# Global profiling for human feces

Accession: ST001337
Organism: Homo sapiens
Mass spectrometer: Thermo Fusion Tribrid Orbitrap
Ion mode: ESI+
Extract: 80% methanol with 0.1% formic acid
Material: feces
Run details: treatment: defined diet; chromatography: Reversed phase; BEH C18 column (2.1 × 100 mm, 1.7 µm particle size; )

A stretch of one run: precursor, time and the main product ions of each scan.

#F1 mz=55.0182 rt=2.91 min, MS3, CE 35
52.0231 100; 52.9818 91

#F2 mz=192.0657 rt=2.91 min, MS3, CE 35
53.1685 29; 55.0184 27; 58.8686 26; 62.8319 24; 78.8542 27; 136.0402 44; 146.0596 34; 147.0441 68; 148.1719 54; 164.0709 100; 178.2683 67; 178.2970 28; 192.0671 47

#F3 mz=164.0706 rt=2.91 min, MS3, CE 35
55.0183 20; 55.8785 17; 91.0547 93; 117.5061 16; 118.0660 100; 119.0495 64; 146.0593 30; 147.0441 50; 148.1748 25; 153.5421 17; 164.0709 43

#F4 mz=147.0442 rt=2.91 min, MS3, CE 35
86.1811 8; 91.0543 100; 111.9357 10; 119.0496 29

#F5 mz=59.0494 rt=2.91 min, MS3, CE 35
55.8915 100

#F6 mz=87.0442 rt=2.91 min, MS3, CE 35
51.4652 80; 52.1654 84; 53.6099 85; 56.4677 87; 56.9338 89; 57.8287 84; 58.2246 84; 60.0418 82; 67.8613 84; 68.6769 95; 71.0369 86; 72.1050 86; 73.3465 97; 75.4435 100; 79.5398 93; 79.5579 77; 82.3701 91; 85.5188 88

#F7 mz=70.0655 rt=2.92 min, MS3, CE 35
52.1639 74; 70.0654 100

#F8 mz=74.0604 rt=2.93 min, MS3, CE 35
56.0496 100; 57.0339 73; 74.0600 27

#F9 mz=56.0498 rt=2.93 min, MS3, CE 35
56.0500 100

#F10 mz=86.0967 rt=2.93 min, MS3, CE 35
60.4227 100

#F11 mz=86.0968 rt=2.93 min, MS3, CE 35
50.5459 59; 83.7015 65; 86.0965 100

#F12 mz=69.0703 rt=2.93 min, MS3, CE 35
51.4368 88; 59.8962 100

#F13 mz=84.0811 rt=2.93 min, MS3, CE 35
55.0545 7; 56.0496 38; 67.0543 3; 72.8853 2; 82.0654 7; 84.0810 100

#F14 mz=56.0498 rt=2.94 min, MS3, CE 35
50.9441 92; 51.0092 100; 56.0503 91

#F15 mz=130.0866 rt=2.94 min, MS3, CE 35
118.2864 100

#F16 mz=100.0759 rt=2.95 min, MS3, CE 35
51.6397 5; 53.6142 6; 55.0543 8; 56.0498 42; 62.8780 6; 69.6975 7; 82.0659 8; 96.3394 5; 100.0758 100

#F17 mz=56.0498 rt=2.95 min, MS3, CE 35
50.0478 23; 52.3936 18; 53.6901 17; 54.0225 20; 56.0500 100

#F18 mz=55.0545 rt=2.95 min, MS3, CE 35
51.1659 96; 51.4404 88; 51.7718 100; 51.9221 97; 51.9284 86; 52.5678 98; 53.1903 99

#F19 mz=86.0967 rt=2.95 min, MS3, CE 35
67.5669 93; 81.0814 100

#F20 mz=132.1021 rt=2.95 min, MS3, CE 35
50.4653 90; 53.0441 78; 55.0401 84; 55.8621 84; 56.9467 73; 57.5136 81; 59.9204 74; 64.6827 82; 65.5960 82; 68.3434 81; 71.3510 72; 72.3399 73; 85.1766 86; 90.2317 70; 107.4570 78; 111.8229 81; 121.0586 100; 126.5085 76

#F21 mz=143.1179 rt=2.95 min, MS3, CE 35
52.1898 88; 53.9917 94; 55.4839 81; 56.2397 80; 59.0895 86; 63.2559 99; 87.4611 88; 90.5005 81; 90.5136 81; 96.4592 92; 96.4728 83; 101.2276 82; 107.8501 81; 112.2595 89; 115.8258 100; 115.9288 94; 121.6837 88; 124.9851 99

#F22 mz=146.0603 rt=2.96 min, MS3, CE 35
58.5863 27; 128.0499 60; 146.0597 100

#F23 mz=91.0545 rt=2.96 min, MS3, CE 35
65.0388 58; 91.0538 100

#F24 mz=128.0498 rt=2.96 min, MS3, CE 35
50.8513 29; 77.0390 79; 81.9510 31; 91.0551 38; 95.0502 34; 101.0389 53; 119.0498 66; 120.0485 33; 128.0506 100

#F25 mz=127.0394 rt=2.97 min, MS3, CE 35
53.0390 10; 55.0184 3; 56.6013 3; 109.0290 8; 127.0390 100

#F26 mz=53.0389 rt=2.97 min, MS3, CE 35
51.0233 100

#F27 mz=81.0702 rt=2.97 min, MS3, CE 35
51.9043 22; 53.0391 100; 61.8928 20; 79.0547 80; 81.0698 52

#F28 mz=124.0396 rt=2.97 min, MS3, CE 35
78.0337 25; 80.0497 51; 81.3782 5; 83.4368 5; 88.8889 4; 96.0442 12; 108.4771 6; 124.0394 100

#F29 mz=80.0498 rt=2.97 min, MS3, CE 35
53.0389 16; 71.2456 2; 80.0497 100

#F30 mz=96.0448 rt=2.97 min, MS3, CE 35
68.0497 11; 78.0338 21; 96.0445 100
